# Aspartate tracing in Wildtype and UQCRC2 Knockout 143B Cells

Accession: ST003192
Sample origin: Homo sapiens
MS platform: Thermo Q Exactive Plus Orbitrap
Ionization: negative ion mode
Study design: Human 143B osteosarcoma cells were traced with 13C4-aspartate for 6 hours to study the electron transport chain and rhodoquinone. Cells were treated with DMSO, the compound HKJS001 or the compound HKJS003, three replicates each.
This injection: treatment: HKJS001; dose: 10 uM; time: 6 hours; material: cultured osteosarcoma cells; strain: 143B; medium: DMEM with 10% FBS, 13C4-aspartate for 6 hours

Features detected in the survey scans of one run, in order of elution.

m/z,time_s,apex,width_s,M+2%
786.530,85,1.6e5,9,-
838.559,85,1.2e5,9,-
392.761,85,9.2e4,8,-
810.532,85,8.3e4,6,-
833.518,85,8.0e4,9,-
489.277,85,7.9e4,7,-
417.768,85,7.8e4,7,-
721.504,85,7.0e4,10,-
812.546,85,6.7e4,10,-
707.523,85,5.6e4,7,-
881.518,85,5.2e4,6,-
98.396,85,4.7e4,6,-
909.549,85,4.2e4,6,-
339.326,85,3.9e4,10,-
807.502,85,2.9e4,6,-
405.262,85,2.9e4,9,-
365.342,86,9.3e4,7,-
367.230,86,3.9e4,14,-
395.246,86,3.2e4,19,-
381.246,86,3.1e4,10,-
698.556,86,2.8e4,10,-
439.272,86,2.6e4,9,-
321.210,86,2.5e4,20,-
679.491,86,2.4e4,7,-
605.376,86,2.3e4,6,-
395.262,86,2.3e4,7,-
746.513,87,1.9e5,12,-
123.901,87,1.8e5,147,-
534.488,87,1.1e5,7,-
393.768,87,1.1e5,9,-
776.559,87,9.8e4,25,-
740.523,87,7.8e4,16,-
714.508,87,6.6e4,12,-
547.282,87,6.3e4,7,-
720.497,87,4.1e4,9,-
772.527,87,4.0e4,9,-
475.262,87,3.7e4,12,-
405.768,87,2.9e4,10,-
913.579,87,2.7e4,6,-
433.214,87,2.5e4,10,-
353.215,87,9.3e4,13,-
538.520,87,4.8e4,10,-
508.473,87,4.3e4,10,-
329.248,87,4.1e4,12,-
351.221,87,3.6e4,16,-
501.277,87,3.0e4,10,-
572.481,87,2.9e4,10,-
534.262,87,2.8e4,7,-
462.204,87,2.3e4,9,-
892.571,88,2.4e5,12,-
790.540,88,1.8e5,14,-
738.509,88,1.4e5,13,-
774.545,88,1.1e5,16,-
890.556,88,9.0e4,9,-
644.598,88,6.5e4,12,-
916.571,88,5.9e4,12,-
599.500,88,5.7e4,10,-
303.232,88,5.4e4,13,-
562.520,88,5.2e4,10,-
108.020,88,5.1e4,41,-
914.552,88,4.8e4,7,-
309.280,88,4.7e4,16,-
327.232,88,4.1e4,10,-
404.760,88,4.1e4,9,-
393.262,88,4.0e4,10,-
111.007,88,3.6e4,10,-
918.583,88,3.5e4,7,-
850.559,88,2.7e4,6,-
180.991,88,2.6e4,7,-
331.264,88,2.6e4,13,-
388.252,88,7.3e4,17,-
337.205,88,4.6e4,26,-
309.222,88,3.6e4,13,-
695.465,88,3.2e4,14,-
411.241,88,3.1e4,20,-
381.231,88,3.1e4,17,-
305.248,88,2.9e4,14,-
417.240,88,2.8e4,16,-
522.488,88,2.6e4,10,-
343.321,88,2.4e4,10,-
750.545,90,2.3e5,19,-
107.035,90,1.5e5,6,-
840.539,90,1.0e5,13,-
826.561,90,7.0e4,16,-
688.492,90,5.1e4,18,-
777.564,90,5.1e4,14,-
149.008,90,3.5e4,13,-
285.222,90,3.3e4,12,-
736.530,90,3.3e4,6,-
149.059,90,3.2e4,7,-
388.155,90,2.7e4,20,-
646.614,90,5.6e4,16,-
341.206,90,4.9e4,14,-
614.454,90,2.6e4,13,-
742.539,91,1.9e5,22,-
894.586,91,1.6e5,17,-
828.576,91,1.5e5,19,-
816.539,91,8.8e4,13,-
852.575,91,7.1e4,19,-
761.546,91,4.9e4,12,-
645.450,91,1.0e5,17,-
410.237,91,5.6e4,20,-
618.582,91,3.1e4,14,-
397.226,91,3.0e4,23,-
492.345,91,2.9e4,33,-
367.215,91,2.5e4,20,-
313.164,92,1.9e5,19,-
716.524,92,1.5e5,22,-
279.163,92,9.1e4,17,-
327.190,92,9.0e4,20,-
307.194,92,7.0e4,14,-
697.481,92,6.3e4,14,-
730.540,92,4.4e4,12,-
880.608,92,4.2e4,17,-
353.200,92,4.0e4,24,-
642.486,92,3.7e4,25,-
88.062,92,2.7e4,9,-
156.110,92,2.6e4,6,-
323.168,93,5.8e4,20,-
325.204,93,2.7e4,9,-
806.555,94,1.5e5,17,-
671.465,94,1.3e5,15,-
854.591,94,1.2e5,22,-
751.549,94,1.1e5,20,-
778.561,94,1.0e5,26,-
283.258,94,9.2e4,6,-
895.590,94,7.7e4,17,-
768.551,94,7.4e4,19,-
832.570,94,6.9e4,16,-
780.539,94,5.0e4,17,-
83.049,94,3.4e4,13,-
152.070,94,3.2e4,10,-
309.174,94,7.0e4,20,-
306.207,94,5.4e4,35,-
698.485,94,4.1e4,14,-
328.183,94,3.5e4,26,-
404.256,94,2.3e4,23,-
871.590,95,1.6e5,20,-
375.248,95,1.5e5,16,-
896.602,95,1.0e5,20,-
743.543,95,1.0e5,20,-
717.527,95,6.5e4,20,-
91.288,95,3.8e4,23,-
338.197,95,3.6e4,27,-
313.078,95,3.1e4,26,-
157.131,95,2.9e4,6,-
127.896,95,2.9e4,6,-
94.067,95,2.6e4,13,-
130.991,95,2.5e4,9,-
674.484,96,1.1e5,22,-
283.280,96,4.9e4,23,-
619.434,96,3.3e4,17,-
583.360,96,2.8e4,19,-
585.360,96,2.6e4,35,-
323.189,96,2.6e4,20,-
616.471,97,1.6e5,20,-
91.176,97,7.9e4,26,-
856.607,97,7.8e4,27,-
283.137,97,5.6e4,14,-
391.225,97,2.5e4,19,-
283.110,97,3.3e4,14,-
528.272,97,3.0e4,23,-
307.158,97,2.7e4,14,-
419.256,98,1.1e5,22,-
237.185,98,8.8e4,14,-
758.570,98,6.5e4,26,-
830.591,98,6.3e4,23,-
297.170,98,4.8e4,17,-
779.564,98,4.7e4,19,-
647.465,98,4.7e4,24,-
241.144,98,4.0e4,34,-
165.018,98,3.7e4,33,-
100.039,98,3.3e4,12,-
130.050,98,3.3e4,10,-
127.014,98,3.1e4,6,-
186.157,98,2.9e4,9,-
177.091,98,2.6e4,6,-
223.028,98,1.1e5,39,-
253.181,98,8.7e4,13,-
337.184,98,3.1e4,24,-
480.309,98,3.0e4,27,-
685.516,98,2.8e4,32,-
405.277,98,2.4e4,27,-
673.481,100,2.2e5,25,-
699.497,100,1.5e5,24,-
744.555,100,1.3e5,29,-
807.595,100,1.3e5,33,-
309.153,100,6.4e4,13,-
833.574,100,4.5e4,13,-
197.190,100,4.4e4,10,-
341.187,100,4.3e4,14,-
283.228,100,4.1e4,35,-
120.055,100,3.9e4,7,-
301.217,100,3.0e4,13,-
363.230,100,2.8e4,23,-
249.153,100,8.7e4,6,-
582.341,100,7.2e4,32,-
295.137,100,7.0e4,13,-
277.144,100,6.9e4,14,-
659.501,100,3.6e4,30,-
